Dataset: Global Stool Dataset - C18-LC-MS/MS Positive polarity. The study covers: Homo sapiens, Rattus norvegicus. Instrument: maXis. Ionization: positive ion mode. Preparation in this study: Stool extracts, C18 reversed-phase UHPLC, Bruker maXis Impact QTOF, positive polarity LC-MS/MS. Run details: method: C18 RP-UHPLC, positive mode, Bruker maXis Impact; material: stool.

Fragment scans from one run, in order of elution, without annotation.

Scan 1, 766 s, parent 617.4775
tall, > 33 %:
617.477
medium, 8–33 %:
135.122, 157.989, 168.050, 177.002, 181.123, 248.206, 283.102, 319.223, 321.247, 328.237, 599.466, 601.487, 615.459

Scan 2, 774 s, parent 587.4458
tall, > 33 %:
299.140, 587.446
medium, 8–33 %:
113.097, 115.077, 149.133, 206.062, 211.106, 311.240, 337.227, 365.271, 445.293, 517.825, 585.368, 585.443

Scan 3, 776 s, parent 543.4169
tall, > 33 %:
543.422
medium, 8–33 %:
95.083, 109.071, 111.079, 124.044, 133.103, 133.116, 190.048, 261.157, 290.189, 444.069, 461.110, 514.487, 541.449

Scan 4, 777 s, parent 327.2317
tall, > 33 %:
327.231
medium, 8–33 %:
98.983, 119.980, 141.064, 173.132, 174.865, 184.888, 192.872, 194.869, 206.111, 210.885, 237.103, 280.120, 286.144

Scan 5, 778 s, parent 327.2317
tall, > 33 %:
327.231
medium, 8–33 %:
103.075, 111.081, 121.084, 184.002, 215.090, 215.889, 230.867, 235.898, 243.890, 244.185, 266.156, 268.131, 285.283

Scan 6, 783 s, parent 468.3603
tall, > 33 %:
186.065, 468.359
medium, 8–33 %:
139.152, 145.068, 181.024, 183.122, 213.043, 270.032, 285.959, 305.283, 379.237, 380.108, 465.088, 466.373

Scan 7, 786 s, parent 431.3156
tall, > 33 %:
165.092
medium, 8–33 %:
137.094, 149.095, 166.095, 431.316
short, ≤ 8 %:
122.074, 136.088, 179.110, 191.111, 205.124, 252.085, 328.228, 388.320, 429.335

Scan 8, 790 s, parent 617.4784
tall, > 33 %:
617.478
medium, 8–33 %:
337.237, 615.463
short, ≤ 8 %:
198.117, 293.214, 315.180, 321.245, 334.204, 335.221, 338.244, 339.252, 340.256, 362.237, 540.007

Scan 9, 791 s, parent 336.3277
tall, > 33 %:
336.327
medium, 8–33 %:
121.884, 123.080, 135.092, 280.266, 317.301
short, ≤ 8 %:
57.919, 111.112, 126.089, 147.096, 161.132, 213.132, 250.098, 268.304

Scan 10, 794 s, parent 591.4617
tall, > 33 %:
301.156, 302.158
medium, 8–33 %:
107.085, 288.144, 303.164, 339.253, 589.444, 591.461
short, ≤ 8 %:
180.104, 273.162, 289.151, 290.156, 312.228, 316.198

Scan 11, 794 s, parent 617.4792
tall, > 33 %:
617.477
medium, 8–33 %:
337.238, 338.240, 339.252, 615.462
short, ≤ 8 %:
147.110, 202.086, 294.117, 319.222, 321.244, 329.247, 335.216, 340.262, 614.477

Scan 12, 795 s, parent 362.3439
tall, > 33 %:
362.344
medium, 8–33 %:
109.064, 121.106
short, ≤ 8 %:
123.117, 125.082, 133.078, 135.114, 154.124, 163.155, 174.967, 182.149, 307.300, 319.169, 358.260

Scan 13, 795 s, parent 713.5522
tall, > 33 %:
357.281
medium, 8–33 %:
121.100, 135.118, 161.138, 165.131, 201.163, 261.188, 275.200, 322.270, 355.266, 358.285, 414.298, 415.301, 711.452

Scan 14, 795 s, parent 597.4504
tall, > 33 %:
316.205, 597.450
medium, 8–33 %:
137.135, 180.103, 193.159, 247.131, 279.232, 295.215, 301.160, 321.236, 405.372, 577.486, 595.351, 595.432

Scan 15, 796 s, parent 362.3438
tall, > 33 %:
362.344
medium, 8–33 %:
95.086, 289.250
short, ≤ 8 %:
107.066, 107.091, 119.087, 121.099, 128.108, 140.106, 154.120, 166.121, 282.199, 306.277, 321.179

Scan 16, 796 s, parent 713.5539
tall, > 33 %:
357.280
medium, 8–33 %:
121.104, 161.132, 201.165, 207.137, 215.179, 230.200, 247.170, 261.188, 339.268, 352.251, 358.282, 414.303, 711.431

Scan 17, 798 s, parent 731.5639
tall, > 33 %:
357.281, 358.284
medium, 8–33 %:
149.135, 161.134, 201.167, 203.178, 215.178, 217.198, 221.156, 243.211, 261.185, 275.201, 339.268, 359.286

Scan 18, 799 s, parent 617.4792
tall, > 33 %:
337.237, 617.478
medium, 8–33 %:
293.213, 315.171, 321.241, 338.240, 339.251, 351.256, 455.987, 475.991, 540.001, 615.461
short, ≤ 8 %:
269.122, 337.180

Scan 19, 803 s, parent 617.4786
tall, > 33 %:
337.238, 339.256, 617.474
medium, 8–33 %:
121.073, 183.070, 187.029, 335.225, 338.238, 340.254, 361.333, 477.359, 540.003, 615.081, 615.466

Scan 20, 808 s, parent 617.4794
tall, > 33 %:
337.235, 339.252, 617.478
medium, 8–33 %:
172.137, 227.127, 269.131, 299.135, 336.220, 338.238, 442.892, 478.023, 540.016, 582.904, 615.469

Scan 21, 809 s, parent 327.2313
tall, > 33 %:
327.230
medium, 8–33 %:
215.892, 222.866, 325.218, 325.331
short, ≤ 8 %:
127.111, 138.136, 147.125, 149.106, 202.873, 233.900, 256.271, 263.899, 285.295

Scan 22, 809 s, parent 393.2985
tall, > 33 %:
149.024
medium, 8–33 %:
150.027, 189.005, 391.316, 393.297
short, ≤ 8 %:
122.033, 174.991, 179.029, 199.063, 313.171, 346.327, 349.238, 356.287, 391.284

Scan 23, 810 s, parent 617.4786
tall, > 33 %:
339.248, 617.481
medium, 8–33 %:
109.104, 195.098, 257.137, 267.955, 275.175, 291.226, 335.216, 337.236, 340.252, 540.011, 558.008, 615.485

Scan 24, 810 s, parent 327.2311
tall, > 33 %:
327.230
medium, 8–33 %:
124.085, 215.894, 217.891, 325.217
short, ≤ 8 %:
115.969, 149.028, 161.136, 163.148, 202.862, 210.885, 219.900, 230.869, 284.300

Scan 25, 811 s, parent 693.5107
tall, > 33 %:
693.510
medium, 8–33 %:
186.128, 218.086, 274.140, 277.190, 295.236, 301.223, 302.148, 319.226, 335.157, 356.265, 387.420, 691.497, 691.971

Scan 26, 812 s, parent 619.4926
tall, > 33 %:
339.252, 617.476, 619.494
medium, 8–33 %:
174.140, 289.945, 331.954, 337.235, 340.254, 353.955, 413.981, 475.997, 477.986, 478.993, 540.008

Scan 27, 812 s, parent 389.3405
tall, > 33 %:
149.025
medium, 8–33 %:
121.020, 122.031, 122.104, 140.039, 205.962, 206.870, 321.271, 341.206, 343.332, 346.214, 356.137, 387.231, 389.342

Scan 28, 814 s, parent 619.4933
tall, > 33 %:
339.253, 540.009, 617.482, 619.495
medium, 8–33 %:
248.983, 337.241, 340.257, 351.965, 393.975, 455.994, 476.002, 477.988, 541.017, 616.484

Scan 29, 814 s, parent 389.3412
tall, > 33 %:
149.024, 389.339
medium, 8–33 %:
105.072, 117.940, 121.034, 147.072, 150.028, 167.036, 173.150, 193.129, 261.198, 300.198, 307.049, 346.311

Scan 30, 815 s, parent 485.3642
tall, > 33 %:
485.363
short, ≤ 8 %:
110.059, 151.120, 153.128, 169.012, 177.008, 181.099, 182.026, 184.893, 245.037, 337.132, 442.371, 443.352, 483.388

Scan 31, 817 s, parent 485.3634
tall, > 33 %:
485.362
medium, 8–33 %:
482.279, 483.407
short, ≤ 8 %:
95.087, 102.102, 187.067, 232.991, 240.062, 276.267, 305.248, 327.231, 354.238, 438.415, 473.990

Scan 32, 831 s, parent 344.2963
tall, > 33 %:
344.297
medium, 8–33 %:
105.070, 135.044, 145.102, 163.074, 176.113, 189.949, 210.947, 212.101, 213.092, 230.156, 265.229, 285.263, 328.266

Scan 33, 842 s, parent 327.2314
tall, > 33 %:
327.231
short, ≤ 8 %:
101.998, 126.970, 158.976, 165.141, 215.891, 220.868, 230.863, 233.896, 240.934, 243.096, 261.889, 284.300, 325.217

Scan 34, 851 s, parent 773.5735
tall, > 33 %:
773.575
medium, 8–33 %:
355.071, 357.289, 415.283, 433.287, 771.487
short, ≤ 8 %:
223.064, 285.016, 339.284, 356.257, 358.282, 361.301, 433.202, 589.892

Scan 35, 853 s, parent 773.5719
tall, > 33 %:
773.574
medium, 8–33 %:
303.244, 357.280, 357.369, 358.278, 415.287, 416.299, 690.681, 755.495, 771.163
short, ≤ 8 %:
223.084, 255.060, 433.303, 757.693

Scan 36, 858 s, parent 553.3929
tall, > 33 %:
313.183, 553.392
medium, 8–33 %:
142.938, 314.185, 483.344
short, ≤ 8 %:
190.048, 191.899, 195.121, 223.090, 264.207, 385.180, 420.681, 457.216, 550.631

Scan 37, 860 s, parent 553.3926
tall, > 33 %:
313.182, 553.392
medium, 8–33 %:
137.849, 142.942, 225.116, 226.101, 263.201, 295.178, 314.189, 315.178, 419.161, 550.633, 551.363, 551.395

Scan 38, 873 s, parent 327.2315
tall, > 33 %:
327.232
medium, 8–33 %:
115.967, 126.967, 158.967, 192.875, 202.868, 210.889, 212.877, 215.890, 220.871, 233.901, 238.879
short, ≤ 8 %:
230.868, 261.906

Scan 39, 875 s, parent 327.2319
tall, > 33 %:
327.231
medium, 8–33 %:
115.965, 220.868, 233.902, 235.896, 238.885, 325.216
short, ≤ 8 %:
158.964, 210.885, 215.892, 221.876, 228.891, 251.914, 268.170

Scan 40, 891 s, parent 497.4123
tall, > 33 %:
497.412
medium, 8–33 %:
158.969, 354.822, 494.573
short, ≤ 8 %:
131.002, 161.113, 188.181, 190.873, 191.187, 251.133, 268.141, 326.818, 351.095, 465.388

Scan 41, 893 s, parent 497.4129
tall, > 33 %:
497.413
medium, 8–33 %:
259.184, 318.792, 465.393, 466.390
short, ≤ 8 %:
136.993, 179.120, 180.979, 243.208, 273.199, 280.875, 281.822, 345.205, 416.796

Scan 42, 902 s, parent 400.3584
tall, > 33 %:
400.361
medium, 8–33 %:
129.017, 150.091, 159.008, 160.995, 172.131, 174.986, 233.074, 284.257, 325.056, 347.255, 359.412, 363.115, 398.790

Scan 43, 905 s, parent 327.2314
tall, > 33 %:
327.232
medium, 8–33 %:
210.885, 215.891, 216.889, 228.891, 233.904, 235.903, 238.879, 243.886, 245.879, 325.214
short, ≤ 8 %:
192.873, 212.882, 220.869

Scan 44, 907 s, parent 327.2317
tall, > 33 %:
327.232
medium, 8–33 %:
115.964, 158.964, 192.875, 202.866, 210.884, 215.893, 230.869, 233.905, 243.888, 245.880, 251.909, 262.896, 325.214

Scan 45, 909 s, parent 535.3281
tall, > 33 %:
535.332
medium, 8–33 %:
158.964, 261.044, 302.262, 316.799, 336.808, 354.823, 363.791, 379.812, 406.792, 425.797, 426.802, 446.808, 453.788

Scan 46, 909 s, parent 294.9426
tall, > 33 %:
115.966, 117.960
medium, 8–33 %:
119.954, 133.983, 135.971, 158.965, 192.012, 197.097, 211.950, 227.146, 229.958, 231.950, 247.971, 249.962

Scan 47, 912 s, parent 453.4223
tall, > 33 %:
453.424
medium, 8–33 %:
109.077, 167.037, 199.027, 228.150, 257.115, 315.193
short, ≤ 8 %:
121.987, 125.047, 157.099, 178.139, 217.095, 369.185, 395.111

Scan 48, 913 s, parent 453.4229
tall, > 33 %:
453.422
medium, 8–33 %:
315.193
short, ≤ 8 %:
193.121, 201.023, 247.223, 264.075, 285.236, 302.213, 341.199, 355.782, 361.201, 371.301, 393.253, 411.263

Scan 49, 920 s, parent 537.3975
tall, > 33 %:
535.327, 537.397
medium, 8–33 %:
181.948, 318.792, 319.798, 336.802, 345.253, 354.819, 363.791, 371.219, 373.229, 380.813, 381.805, 471.781

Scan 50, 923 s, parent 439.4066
tall, > 33 %:
439.407
medium, 8–33 %:
147.014, 153.024, 154.973, 195.065, 221.022, 268.160, 273.160, 289.093, 326.211, 327.229, 369.162, 399.212, 437.188

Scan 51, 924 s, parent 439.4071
tall, > 33 %:
439.407
medium, 8–33 %:
159.000, 190.997, 327.225, 417.466, 419.861
short, ≤ 8 %:
170.994, 185.120, 188.085, 214.254, 242.078, 275.109, 301.174, 436.847

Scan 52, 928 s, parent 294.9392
tall, > 33 %:
115.964, 117.960
medium, 8–33 %:
119.954, 121.928, 150.846, 151.125, 156.979, 158.965, 211.949, 229.958, 247.966, 248.000, 249.967, 254.962

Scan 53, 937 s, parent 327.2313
tall, > 33 %:
327.231
medium, 8–33 %:
194.870, 210.885, 212.880, 215.890, 217.887, 228.893, 233.901, 238.881, 325.215
short, ≤ 8 %:
117.960, 220.875, 230.867, 256.891

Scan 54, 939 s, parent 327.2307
tall, > 33 %:
327.231
medium, 8–33 %:
115.965, 116.974, 158.964, 202.868, 215.889, 228.894, 233.900, 235.895, 238.880, 243.887, 245.884, 325.211
short, ≤ 8 %:
210.883

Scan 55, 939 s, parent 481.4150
tall, > 33 %:
481.413
medium, 8–33 %:
124.088, 236.145, 301.091, 312.703, 344.231, 368.211
short, ≤ 8 %:
107.967, 205.141, 222.167, 239.932, 275.250, 316.200, 343.247

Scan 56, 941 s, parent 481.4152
tall, > 33 %:
481.417
short, ≤ 8 %:
134.993, 144.081, 155.907, 286.109, 325.181, 343.223, 345.237, 349.261, 395.277, 397.988, 405.254, 415.210, 439.451

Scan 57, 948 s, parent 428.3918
tall, > 33 %:
428.390
medium, 8–33 %:
151.042, 159.010, 180.987, 181.056, 211.094, 212.086, 237.917, 255.060, 288.194, 325.170, 338.187, 340.091, 426.329

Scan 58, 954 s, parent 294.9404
tall, > 33 %:
115.965
medium, 8–33 %:
107.087, 115.987, 116.964, 117.960, 119.956, 133.978, 175.054, 199.113, 210.142, 211.947, 231.952, 249.962
short, ≤ 8 %:
158.957

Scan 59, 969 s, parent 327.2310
tall, > 33 %:
327.231
medium, 8–33 %:
90.975, 103.040, 124.088, 128.063, 147.083, 186.220, 187.224, 197.133, 210.892, 215.889, 233.903, 261.892, 325.218

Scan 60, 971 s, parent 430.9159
tall, > 33 %:
158.964, 226.952
medium, 8–33 %:
182.895
short, ≤ 8 %:
90.979, 90.995, 133.981, 184.892, 227.028, 250.883, 293.139, 294.938, 340.149, 361.174, 429.326

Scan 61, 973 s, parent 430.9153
tall, > 33 %:
158.965, 226.953
medium, 8–33 %:
90.976, 184.891
short, ≤ 8 %:
103.869, 165.167, 182.896, 201.133, 212.144, 218.103, 243.117, 268.974, 371.246, 429.277

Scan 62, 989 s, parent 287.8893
tall, > 33 %:
156.868, 172.861, 190.872, 200.868, 208.883, 226.895
medium, 8–33 %:
97.972, 156.892, 161.871, 166.095, 178.874, 188.874, 201.863, 202.875
